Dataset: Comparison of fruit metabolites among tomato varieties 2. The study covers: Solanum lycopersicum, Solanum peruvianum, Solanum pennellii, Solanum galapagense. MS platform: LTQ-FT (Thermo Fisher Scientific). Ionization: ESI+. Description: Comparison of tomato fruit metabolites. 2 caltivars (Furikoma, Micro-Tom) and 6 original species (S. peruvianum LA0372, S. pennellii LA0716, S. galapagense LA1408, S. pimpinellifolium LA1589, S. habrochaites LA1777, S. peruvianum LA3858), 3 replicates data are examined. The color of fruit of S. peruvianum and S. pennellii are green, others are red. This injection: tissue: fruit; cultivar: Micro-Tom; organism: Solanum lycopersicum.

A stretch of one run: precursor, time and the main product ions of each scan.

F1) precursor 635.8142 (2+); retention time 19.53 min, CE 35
ms2 = [(618.622, 2), (617.439, 8), (577.926, 3), (576.374, 6), (575.425, 100), (574.487, 8), (558.382, 2), (557.572, 1), (480.570, 2), (474.370, 2), (473.422, 3), (472.680, 2), (455.353, 2), (425.448, 2), (413.369, 8), (412.394, 3), (273.370, 2), (256.317, 2)]

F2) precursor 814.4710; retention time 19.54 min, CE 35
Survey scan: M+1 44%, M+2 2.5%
ms2 = [(796.430, 2), (754.400, 100), (652.457, 3), (634.405, 4), (592.492, 7), (574.400, 8), (545.363, 1)]

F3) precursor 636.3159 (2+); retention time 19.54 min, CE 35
ms2 = [(616.998, 4), (576.328, 100), (575.346, 55), (574.447, 12), (557.448, 2), (515.876, 9), (474.435, 6), (473.534, 26), (472.757, 13), (437.263, 25), (424.295, 8), (413.299, 5), (380.292, 4), (362.427, 2), (303.391, 8), (285.172, 4), (275.354, 5)]

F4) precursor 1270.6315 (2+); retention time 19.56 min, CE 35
ms2 = [(1252.708, 3), (1210.421, 100), (1192.543, 1), (1108.335, 2), (1090.345, 2), (1048.411, 8), (1030.450, 7), (754.407, 3), (592.501, 5), (574.380, 1)]

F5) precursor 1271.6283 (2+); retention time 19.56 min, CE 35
ms2 = [(1253.974, 1), (1253.307, 2), (1211.449, 100), (1210.459, 41), (1109.451, 3), (1091.485, 2), (1090.494, 1), (1079.477, 1), (1049.459, 11), (1048.372, 4), (1031.411, 4), (1030.603, 3), (755.504, 3), (754.472, 2), (593.517, 2), (592.528, 3), (574.330, 1), (412.351, 1)]

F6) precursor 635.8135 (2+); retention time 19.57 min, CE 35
ms2 = [(617.566, 14), (607.637, 4), (603.361, 3), (586.406, 5), (575.483, 100), (515.100, 3), (505.840, 3), (505.037, 3), (474.182, 6), (473.343, 7), (462.417, 3), (424.143, 3), (423.286, 7), (413.438, 4), (412.477, 5), (397.226, 6), (221.027, 12), (200.288, 3)]

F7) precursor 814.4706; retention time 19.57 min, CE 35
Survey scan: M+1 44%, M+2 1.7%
ms2 = [(796.476, 1), (754.374, 100), (652.386, 2), (634.312, 4), (592.409, 7), (574.342, 9), (545.382, 2)]

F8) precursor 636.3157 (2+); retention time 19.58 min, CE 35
ms2 = [(989.207, 18), (618.385, 91), (613.327, 18), (584.698, 20), (579.288, 38), (576.523, 100), (575.362, 38), (574.389, 58), (568.658, 44), (561.144, 19), (555.186, 44), (523.007, 23), (507.102, 21), (452.144, 38), (424.273, 30), (398.308, 19), (397.402, 25), (312.480, 25)]

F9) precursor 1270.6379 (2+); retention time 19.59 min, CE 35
ms2 = [(1252.518, 4), (1210.470, 100), (1108.380, 2), (1090.401, 2), (1048.428, 9), (1030.380, 5), (754.421, 3), (592.415, 5), (574.458, 1), (412.414, 1)]

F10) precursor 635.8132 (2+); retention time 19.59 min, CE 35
ms2 = [(618.259, 5), (617.266, 25), (598.911, 11), (578.262, 7), (576.161, 9), (575.400, 100), (545.740, 7), (490.167, 5), (474.079, 7), (473.216, 17), (423.319, 13), (415.143, 17), (397.186, 25), (394.058, 9), (317.317, 6), (273.320, 7), (222.148, 5), (221.196, 18)]

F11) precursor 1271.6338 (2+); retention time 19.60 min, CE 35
ms2 = [(1253.597, 3), (1252.567, 1), (1211.558, 100), (1210.471, 37), (1109.394, 3), (1091.456, 2), (1090.493, 1), (1049.434, 7), (1048.454, 3), (1031.445, 4), (1030.432, 3), (755.441, 2), (754.357, 1), (593.343, 2), (592.407, 4)]

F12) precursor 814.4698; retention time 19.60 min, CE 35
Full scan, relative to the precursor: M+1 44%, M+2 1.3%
ms2 = [(796.435, 1), (754.392, 100), (652.362, 2), (634.370, 4), (592.479, 7), (574.341, 8), (545.321, 2)]

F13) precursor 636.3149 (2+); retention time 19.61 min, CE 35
ms2 = [(618.214, 100), (604.150, 22), (582.609, 13), (576.473, 49), (575.556, 13), (555.633, 9), (510.570, 8), (508.398, 8), (506.965, 12), (489.229, 16), (481.065, 11), (474.316, 26), (463.189, 8), (424.082, 17), (423.208, 10), (364.349, 14), (363.269, 9), (334.226, 12)]

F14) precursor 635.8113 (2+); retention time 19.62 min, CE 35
ms2 = [(618.213, 39), (617.298, 82), (575.408, 100), (554.399, 53), (549.496, 19), (489.268, 25), (474.265, 77), (473.214, 64), (423.298, 19), (415.181, 58), (397.165, 47), (395.328, 42), (394.202, 23), (365.594, 16), (342.279, 18), (222.130, 24), (221.123, 95), (214.309, 15)]

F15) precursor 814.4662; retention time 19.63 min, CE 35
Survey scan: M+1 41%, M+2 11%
ms2 = [(796.489, 2), (754.350, 100), (652.489, 2), (634.322, 4), (592.443, 8), (574.473, 8), (545.253, 2)]

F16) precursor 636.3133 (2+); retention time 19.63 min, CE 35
ms2 = [(782.186, 7), (619.498, 6), (618.235, 100), (600.185, 15), (592.391, 8), (581.646, 12), (576.331, 14), (574.846, 9), (555.081, 6), (544.721, 8), (538.421, 7), (502.944, 6), (474.176, 29), (473.149, 7), (463.130, 6), (370.239, 7), (354.175, 6), (342.083, 20)]

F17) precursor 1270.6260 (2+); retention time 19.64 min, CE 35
ms2 = [(1252.541, 4), (1210.420, 100), (1108.473, 2), (1090.375, 2), (1048.547, 7), (1030.460, 5), (754.471, 3), (592.496, 4)]

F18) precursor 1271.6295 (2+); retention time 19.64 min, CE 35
ms2 = [(1253.520, 2), (1211.474, 100), (1210.569, 29), (1193.611, 1), (1109.531, 2), (1091.483, 2), (1049.447, 8), (1048.464, 3), (1031.540, 4), (1030.538, 3), (755.432, 2), (754.330, 2), (593.368, 2), (592.407, 4)]

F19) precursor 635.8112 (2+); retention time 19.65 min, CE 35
ms2 = [(806.050, 15), (618.254, 52), (617.184, 68), (603.533, 21), (599.302, 13), (590.232, 20), (575.445, 44), (573.374, 13), (488.827, 16), (474.179, 51), (473.133, 100), (433.577, 17), (423.463, 22), (415.429, 30), (397.179, 38), (342.149, 37), (328.050, 12), (221.235, 34)]

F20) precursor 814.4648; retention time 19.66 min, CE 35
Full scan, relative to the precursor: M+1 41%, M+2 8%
ms2 = [(796.364, 1), (754.394, 100), (652.407, 3), (634.268, 4), (592.408, 7), (574.391, 7), (545.226, 1)]

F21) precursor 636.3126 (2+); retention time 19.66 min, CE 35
ms2 = [(978.603, 11), (872.909, 8), (720.601, 10), (663.223, 9), (618.114, 100), (608.405, 9), (605.907, 7), (600.018, 7), (591.386, 10), (586.382, 9), (507.254, 26), (490.357, 12), (489.082, 28), (474.220, 43), (416.369, 10), (398.288, 8), (342.147, 16), (193.244, 8)]

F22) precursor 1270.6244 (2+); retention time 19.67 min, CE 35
ms2 = [(1252.565, 3), (1210.448, 100), (1108.470, 2), (1090.355, 2), (1048.443, 8), (1030.480, 5), (754.478, 3), (634.410, 1), (592.477, 5), (412.408, 1)]

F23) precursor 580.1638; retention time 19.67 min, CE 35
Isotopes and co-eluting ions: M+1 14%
ms2 = [(505.094, 3), (450.859, 7), (417.939, 1), (367.175, 1), (308.086, 100), (291.211, 1), (290.253, 1), (273.185, 6), (233.182, 6), (215.085, 1), (179.033, 21)]

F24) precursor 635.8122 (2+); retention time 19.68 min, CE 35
ms2 = [(798.841, 33), (618.073, 67), (617.202, 88), (603.249, 31), (586.863, 21), (575.070, 21), (554.053, 41), (474.269, 83), (473.102, 100), (423.932, 25), (415.249, 51), (404.844, 20), (400.552, 23), (397.225, 75), (387.219, 20), (342.296, 32), (325.133, 24), (221.098, 58)]

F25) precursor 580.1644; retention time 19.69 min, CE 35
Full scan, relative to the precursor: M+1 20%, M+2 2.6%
ms2 = [(505.147, 3), (450.951, 7), (308.060, 100), (291.167, 2), (290.080, 2), (273.165, 6), (233.068, 6), (215.151, 1), (179.104, 23)]

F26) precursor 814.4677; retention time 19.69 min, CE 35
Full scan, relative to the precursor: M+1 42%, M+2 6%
ms2 = [(796.375, 2), (754.423, 100), (652.447, 3), (634.360, 4), (592.426, 7), (574.453, 9), (545.312, 2)]

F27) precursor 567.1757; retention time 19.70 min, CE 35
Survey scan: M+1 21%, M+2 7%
ms2 = [(549.368, 6), (548.651, 10), (531.099, 12), (512.428, 2), (483.345, 3), (434.973, 100), (417.093, 71), (405.053, 33), (399.105, 14), (387.214, 4), (385.226, 3), (381.159, 9), (368.966, 9), (339.228, 9), (319.134, 5), (315.170, 21), (273.190, 50), (195.017, 4)]

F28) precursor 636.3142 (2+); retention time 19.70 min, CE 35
ms2 = [(775.978, 12), (618.283, 53), (576.466, 14), (575.394, 11), (507.198, 10), (497.464, 10), (475.284, 21), (474.179, 100), (457.282, 13), (456.351, 19), (436.849, 10), (431.007, 12), (430.195, 16), (416.090, 17), (398.433, 15), (381.700, 10), (342.262, 20), (330.399, 10)]

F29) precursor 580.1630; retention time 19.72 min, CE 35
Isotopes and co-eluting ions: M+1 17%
ms2 = [(505.147, 3), (450.897, 7), (367.201, 1), (308.132, 100), (291.155, 1), (290.150, 2), (273.050, 7), (233.068, 6), (215.164, 1), (179.079, 23)]

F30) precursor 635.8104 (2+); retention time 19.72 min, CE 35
ms2 = [(618.334, 35), (617.280, 100), (603.676, 25), (575.340, 21), (500.921, 12), (474.386, 24), (473.615, 54), (423.387, 13), (416.538, 23), (415.404, 37), (398.266, 16), (397.158, 34), (386.620, 13), (365.307, 12), (328.336, 13), (308.961, 17), (224.208, 17), (221.087, 66)]

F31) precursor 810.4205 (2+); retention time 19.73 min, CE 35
ms2 = [(1221.484, 7), (1165.529, 9), (1164.515, 16), (1066.394, 4), (1065.425, 7), (994.465, 4), (793.980, 4), (793.301, 4), (788.563, 10), (787.811, 10), (737.407, 10), (736.563, 100), (727.628, 4), (723.091, 6), (722.280, 7), (680.858, 5), (680.026, 46), (666.055, 14)]

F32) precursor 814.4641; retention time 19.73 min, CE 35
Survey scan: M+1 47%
ms2 = [(796.374, 2), (754.375, 100), (652.428, 3), (634.346, 4), (592.384, 8), (574.412, 9), (545.268, 2)]

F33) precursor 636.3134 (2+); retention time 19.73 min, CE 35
ms2 = [(887.972, 8), (720.735, 12), (623.881, 11), (619.171, 13), (618.216, 66), (600.152, 6), (586.196, 9), (554.871, 15), (522.332, 10), (473.973, 100), (430.150, 27), (424.125, 7), (396.384, 9), (345.197, 23), (301.314, 27), (272.042, 8), (230.237, 6), (221.216, 21)]

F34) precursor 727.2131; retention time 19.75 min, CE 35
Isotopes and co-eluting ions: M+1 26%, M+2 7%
ms2 = [(709.380, 2), (594.949, 22), (581.033, 13), (559.260, 1), (491.206, 1), (475.165, 2), (473.031, 1), (461.049, 2), (448.977, 17), (432.962, 4), (431.074, 2), (419.182, 8), (383.235, 1), (371.321, 1), (353.025, 1), (329.085, 2), (287.084, 100), (279.104, 1)]

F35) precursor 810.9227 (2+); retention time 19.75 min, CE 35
ms2 = [(1222.507, 7), (1221.497, 15), (1165.450, 17), (1164.476, 27), (1066.521, 8), (1065.401, 14), (994.424, 7), (793.257, 14), (788.589, 15), (787.795, 15), (736.962, 84), (736.260, 100), (727.889, 7), (723.098, 11), (722.368, 17), (680.437, 40), (679.814, 52), (666.050, 24)]

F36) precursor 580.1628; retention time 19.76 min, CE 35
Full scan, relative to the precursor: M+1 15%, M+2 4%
ms2 = [(562.239, 2), (547.302, 2), (505.173, 2), (450.994, 6), (418.181, 1), (417.505, 1), (368.311, 3), (367.155, 5), (308.083, 100), (290.200, 2), (273.143, 6), (233.126, 7), (215.054, 1), (179.062, 18)]

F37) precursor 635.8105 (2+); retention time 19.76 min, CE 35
ms2 = [(619.266, 26), (618.085, 68), (617.272, 96), (616.614, 43), (592.266, 27), (591.146, 69), (590.117, 40), (575.187, 44), (554.682, 30), (546.376, 60), (474.127, 100), (473.379, 75), (472.531, 25), (423.318, 62), (397.125, 69), (395.484, 29), (301.056, 29), (221.106, 74)]

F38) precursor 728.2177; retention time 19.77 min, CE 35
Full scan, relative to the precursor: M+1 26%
ms2 = [(709.690, 12), (646.372, 7), (624.715, 5), (608.198, 5), (595.893, 31), (595.010, 12), (582.007, 20), (581.026, 12), (566.261, 12), (461.888, 6), (450.123, 18), (449.000, 13), (434.049, 6), (432.104, 8), (420.207, 10), (419.316, 12), (288.112, 91), (287.106, 100)]

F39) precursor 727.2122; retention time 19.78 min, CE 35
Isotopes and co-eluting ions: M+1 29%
ms2 = [(709.518, 2), (708.892, 2), (607.066, 1), (595.010, 18), (581.025, 12), (565.081, 3), (562.963, 3), (473.181, 2), (461.056, 2), (449.018, 20), (433.177, 5), (431.123, 2), (419.143, 11), (383.057, 1), (329.149, 5), (299.202, 1), (287.123, 100), (240.955, 1)]

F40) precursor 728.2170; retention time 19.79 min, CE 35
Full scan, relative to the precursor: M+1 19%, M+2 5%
ms2 = [(709.998, 9), (607.636, 6), (596.079, 18), (595.451, 5), (581.928, 26), (580.852, 5), (566.103, 6), (563.479, 4), (560.216, 5), (492.004, 4), (462.144, 5), (449.940, 22), (448.834, 10), (434.034, 10), (420.287, 14), (419.071, 5), (288.182, 100), (287.108, 99)]

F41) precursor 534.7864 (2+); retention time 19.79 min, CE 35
ms2 = [(594.314, 15), (517.212, 100), (516.177, 14), (498.777, 10), (490.303, 7), (453.269, 5), (405.255, 6), (387.281, 7), (372.113, 41), (371.251, 15), (353.988, 5), (308.069, 6), (286.170, 63), (279.126, 4), (268.310, 10), (210.236, 27), (209.176, 14), (191.248, 9)]

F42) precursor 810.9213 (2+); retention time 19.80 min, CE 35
ms2 = [(1222.562, 5), (1221.500, 8), (1165.495, 9), (1164.440, 15), (1066.508, 3), (1065.420, 9), (994.392, 4), (793.869, 4), (793.061, 5), (788.080, 19), (737.492, 8), (736.550, 100), (727.682, 6), (722.603, 12), (680.885, 8), (680.030, 49), (665.961, 13), (456.126, 3)]

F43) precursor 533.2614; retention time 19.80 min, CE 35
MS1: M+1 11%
ms2 = [(524.582, 26), (516.784, 12), (515.229, 79), (507.897, 15), (497.109, 28), (489.458, 15), (488.779, 25), (467.268, 12), (451.868, 23), (399.369, 23), (386.151, 21), (371.095, 100), (370.254, 36), (369.243, 13), (365.287, 23), (348.216, 12), (327.089, 14), (209.255, 84)]

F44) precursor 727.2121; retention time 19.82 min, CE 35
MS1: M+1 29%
ms2 = [(708.882, 2), (594.915, 16), (580.920, 11), (577.097, 1), (564.947, 2), (562.969, 2), (491.034, 1), (475.014, 2), (473.178, 3), (460.963, 3), (448.989, 16), (433.041, 6), (431.122, 2), (419.117, 10), (353.189, 2), (329.093, 6), (287.163, 100), (279.009, 2)]

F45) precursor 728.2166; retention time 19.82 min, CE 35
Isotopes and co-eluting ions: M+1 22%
ms2 = [(710.373, 7), (709.557, 6), (637.841, 8), (608.329, 5), (596.120, 12), (595.413, 6), (581.891, 16), (580.885, 11), (564.002, 10), (505.680, 5), (450.199, 29), (449.229, 6), (434.085, 9), (420.051, 20), (419.099, 12), (288.170, 100), (287.068, 87), (279.051, 5)]

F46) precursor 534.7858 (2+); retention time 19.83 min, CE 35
ms2 = [(594.241, 15), (525.765, 7), (517.260, 84), (516.234, 33), (499.107, 6), (498.127, 14), (405.016, 9), (387.129, 14), (371.971, 100), (371.095, 53), (308.040, 15), (286.157, 39), (268.247, 19), (250.621, 6), (210.184, 64), (209.085, 70), (192.218, 16), (191.115, 9)]

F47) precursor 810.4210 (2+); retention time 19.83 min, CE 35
ms2 = [(1222.489, 5), (1221.492, 8), (1165.489, 9), (1164.465, 17), (1066.511, 5), (1065.429, 9), (994.371, 4), (801.654, 3), (794.047, 4), (793.199, 9), (788.061, 19), (737.393, 10), (736.554, 100), (727.679, 5), (722.613, 12), (681.098, 4), (680.047, 52), (666.082, 12)]

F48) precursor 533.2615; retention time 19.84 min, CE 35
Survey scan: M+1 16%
ms2 = [(524.832, 4), (516.012, 6), (515.107, 22), (497.053, 9), (489.250, 7), (480.245, 4), (474.827, 9), (471.164, 3), (466.406, 4), (458.366, 2), (452.011, 3), (437.252, 8), (404.295, 3), (385.781, 3), (370.970, 100), (326.223, 3), (209.208, 77), (191.150, 15)]

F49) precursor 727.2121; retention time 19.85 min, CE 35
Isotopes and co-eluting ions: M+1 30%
ms2 = [(709.134, 2), (708.390, 1), (594.867, 16), (580.958, 14), (576.857, 2), (564.781, 3), (562.963, 1), (558.857, 1), (473.181, 2), (461.143, 1), (449.017, 16), (432.737, 5), (419.158, 8), (395.236, 2), (353.070, 1), (329.138, 3), (287.055, 100), (279.033, 2)]

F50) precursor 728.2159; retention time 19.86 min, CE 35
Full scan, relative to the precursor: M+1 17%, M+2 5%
ms2 = [(710.129, 12), (709.390, 6), (613.531, 7), (595.838, 35), (595.117, 6), (581.839, 19), (566.082, 5), (563.916, 5), (548.322, 5), (454.814, 4), (450.125, 18), (449.139, 13), (434.034, 10), (420.078, 5), (418.983, 6), (288.231, 100), (287.071, 82), (280.185, 4)]

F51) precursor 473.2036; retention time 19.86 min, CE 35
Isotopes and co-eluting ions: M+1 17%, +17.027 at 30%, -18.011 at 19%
ms2 = [(455.940, 2), (455.089, 63), (445.249, 2), (437.180, 19), (429.114, 7), (415.125, 3), (411.160, 2), (383.127, 4), (367.073, 2), (333.279, 2), (332.675, 2), (311.234, 7), (231.080, 4), (225.117, 100), (212.995, 2), (207.091, 27), (167.179, 2), (149.175, 3)]

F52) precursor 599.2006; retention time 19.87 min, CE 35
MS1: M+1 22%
ms2 = [(580.986, 100), (563.147, 99), (545.044, 10), (527.016, 11), (514.986, 4), (485.239, 5), (479.050, 7), (461.154, 14), (431.145, 2), (419.065, 2)]

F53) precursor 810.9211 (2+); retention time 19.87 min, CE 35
ms2 = [(1222.532, 4), (1221.489, 6), (1165.481, 10), (1164.478, 19), (1066.553, 4), (1065.515, 8), (994.404, 4), (793.295, 7), (788.886, 5), (788.079, 15), (737.345, 9), (736.560, 100), (727.748, 5), (722.677, 12), (680.447, 25), (679.798, 26), (666.515, 7), (665.844, 11)]

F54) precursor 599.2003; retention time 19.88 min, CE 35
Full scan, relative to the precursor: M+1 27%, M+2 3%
ms2 = [(580.954, 95), (563.054, 100), (545.184, 9), (527.172, 10), (515.010, 4), (509.149, 1), (485.145, 4), (479.052, 7), (461.083, 16), (443.060, 1), (431.217, 2), (419.004, 1)]

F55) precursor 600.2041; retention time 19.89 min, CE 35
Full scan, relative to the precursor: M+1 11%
ms2 = [(582.843, 1), (582.032, 100), (564.111, 86), (546.144, 6), (528.169, 12), (519.217, 1), (516.070, 2), (508.505, 1), (498.124, 1), (486.154, 3), (480.005, 6), (479.002, 3), (461.998, 12), (444.381, 4), (426.269, 2)]

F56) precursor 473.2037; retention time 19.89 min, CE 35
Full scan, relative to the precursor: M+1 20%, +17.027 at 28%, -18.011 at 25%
ms2 = [(455.182, 100), (445.232, 13), (437.062, 17), (429.320, 26), (428.195, 5), (417.093, 6), (383.452, 5), (377.359, 6), (367.139, 34), (333.199, 9), (325.178, 7), (315.129, 4), (311.243, 5), (297.230, 6), (231.082, 4), (225.210, 81), (207.097, 15), (149.068, 9)]

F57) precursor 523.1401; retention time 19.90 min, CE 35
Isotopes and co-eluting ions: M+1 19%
ms2 = [(393.878, 2), (273.113, 10), (251.076, 100), (234.119, 5), (233.054, 1), (188.179, 3)]

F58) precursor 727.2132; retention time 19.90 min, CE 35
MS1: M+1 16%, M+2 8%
ms2 = [(713.615, 5), (709.335, 9), (693.570, 3), (691.198, 6), (671.924, 4), (594.968, 35), (580.945, 13), (576.958, 4), (564.911, 3), (563.414, 4), (556.248, 4), (547.234, 7), (460.985, 4), (448.795, 13), (433.051, 8), (431.090, 4), (382.977, 4), (287.185, 100)]

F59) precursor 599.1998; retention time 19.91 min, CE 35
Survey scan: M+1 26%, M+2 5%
ms2 = [(581.013, 98), (563.092, 100), (545.128, 10), (527.152, 11), (515.109, 5), (485.225, 4), (478.956, 6), (461.121, 15), (443.141, 1), (431.201, 1), (419.168, 1)]

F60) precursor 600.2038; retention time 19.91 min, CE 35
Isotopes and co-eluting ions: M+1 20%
ms2 = [(582.010, 87), (564.050, 100), (546.082, 7), (528.085, 10), (516.206, 3), (515.336, 2), (510.329, 3), (486.310, 2), (485.669, 3), (479.934, 5), (462.169, 15), (461.147, 1), (431.246, 2), (426.018, 1), (420.004, 1)]

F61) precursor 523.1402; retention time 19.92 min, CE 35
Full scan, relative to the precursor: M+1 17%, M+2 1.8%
ms2 = [(393.799, 1), (273.141, 13), (251.123, 100), (234.053, 5), (233.114, 1), (188.007, 3)]

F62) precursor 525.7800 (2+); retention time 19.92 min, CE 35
ms2 = [(507.180, 2), (395.904, 3), (275.081, 3), (274.205, 3), (273.074, 10), (254.212, 2), (253.056, 100), (252.144, 33), (251.042, 43), (236.179, 6), (235.355, 3), (234.135, 2), (217.959, 1), (190.107, 3), (188.947, 1), (188.034, 1)]

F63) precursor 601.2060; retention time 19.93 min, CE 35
ms2 = [(583.046, 100), (581.136, 3), (565.193, 98), (563.126, 4), (547.090, 10), (529.068, 9), (517.005, 4), (487.242, 5), (481.052, 4), (480.186, 1), (463.150, 12), (462.270, 3), (461.164, 3), (439.182, 2), (421.240, 1)]

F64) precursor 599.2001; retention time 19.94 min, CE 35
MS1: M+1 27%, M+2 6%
ms2 = [(580.996, 100), (563.107, 98), (545.066, 11), (527.219, 9), (515.123, 5), (485.159, 4), (478.954, 7), (461.077, 14), (431.203, 2), (419.117, 1)]

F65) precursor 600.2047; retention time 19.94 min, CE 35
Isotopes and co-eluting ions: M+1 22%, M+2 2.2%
ms2 = [(582.040, 86), (564.125, 100), (562.343, 2), (546.516, 3), (545.880, 5), (528.142, 7), (516.288, 1), (515.611, 1), (510.122, 1), (486.217, 4), (479.971, 5), (462.128, 8), (430.981, 1)]

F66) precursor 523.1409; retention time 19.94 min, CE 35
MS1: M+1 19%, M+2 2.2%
ms2 = [(393.942, 2), (273.086, 10), (251.036, 100), (234.039, 4), (233.135, 1), (187.919, 3)]

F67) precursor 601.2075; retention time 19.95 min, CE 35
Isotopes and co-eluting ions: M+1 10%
ms2 = [(582.953, 96), (580.941, 4), (565.099, 100), (563.023, 5), (547.077, 9), (529.151, 9), (516.963, 3), (487.246, 3), (486.566, 2), (481.072, 4), (480.024, 2), (479.112, 1), (463.198, 12), (462.112, 2), (461.075, 3)]

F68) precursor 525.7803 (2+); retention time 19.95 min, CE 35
ms2 = [(507.211, 3), (395.993, 2), (275.141, 3), (274.121, 3), (273.082, 10), (253.081, 100), (252.120, 36), (251.050, 36), (236.094, 3), (235.071, 2), (234.078, 1), (190.076, 2), (189.123, 1), (188.095, 1)]

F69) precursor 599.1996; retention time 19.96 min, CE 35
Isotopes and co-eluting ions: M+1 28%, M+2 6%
ms2 = [(580.963, 96), (563.073, 100), (545.053, 9), (527.096, 10), (515.063, 4), (485.066, 4), (479.036, 6), (461.122, 14), (443.103, 1), (431.199, 2), (419.105, 1)]

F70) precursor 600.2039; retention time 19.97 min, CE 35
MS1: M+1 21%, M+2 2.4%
ms2 = [(582.126, 88), (581.525, 3), (564.016, 100), (546.223, 10), (528.048, 12), (515.920, 1), (498.378, 1), (486.148, 5), (480.550, 1), (479.945, 8), (478.941, 2), (462.135, 10), (461.065, 4), (450.004, 1), (444.437, 1), (432.248, 2), (426.007, 1), (420.038, 2)]

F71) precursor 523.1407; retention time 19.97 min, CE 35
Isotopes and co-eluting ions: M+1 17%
ms2 = [(393.960, 2), (273.125, 10), (251.042, 100), (234.162, 4), (188.160, 3)]

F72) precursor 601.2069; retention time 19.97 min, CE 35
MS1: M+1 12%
ms2 = [(583.613, 1), (582.995, 100), (581.034, 2), (565.123, 94), (563.148, 5), (547.012, 8), (529.077, 11), (527.130, 1), (517.098, 3), (487.167, 4), (481.122, 5), (480.172, 2), (463.140, 13), (462.249, 3), (461.103, 2)]

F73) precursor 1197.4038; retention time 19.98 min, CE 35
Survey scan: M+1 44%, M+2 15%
ms2 = [(1179.493, 23), (1178.627, 72), (1064.538, 12), (1035.432, 39), (1034.610, 54), (1032.587, 35), (1004.542, 14), (810.507, 19), (741.504, 46), (740.495, 100), (711.822, 13), (620.421, 16), (578.446, 62), (561.592, 18), (560.379, 26), (503.396, 23), (494.447, 14), (477.693, 19)]

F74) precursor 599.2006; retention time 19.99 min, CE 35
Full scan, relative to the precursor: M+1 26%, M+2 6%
ms2 = [(581.003, 94), (563.132, 100), (545.121, 9), (527.161, 9), (515.093, 4), (509.140, 1), (497.223, 1), (485.016, 4), (478.991, 5), (461.138, 13), (443.067, 1), (436.991, 1), (431.240, 1)]
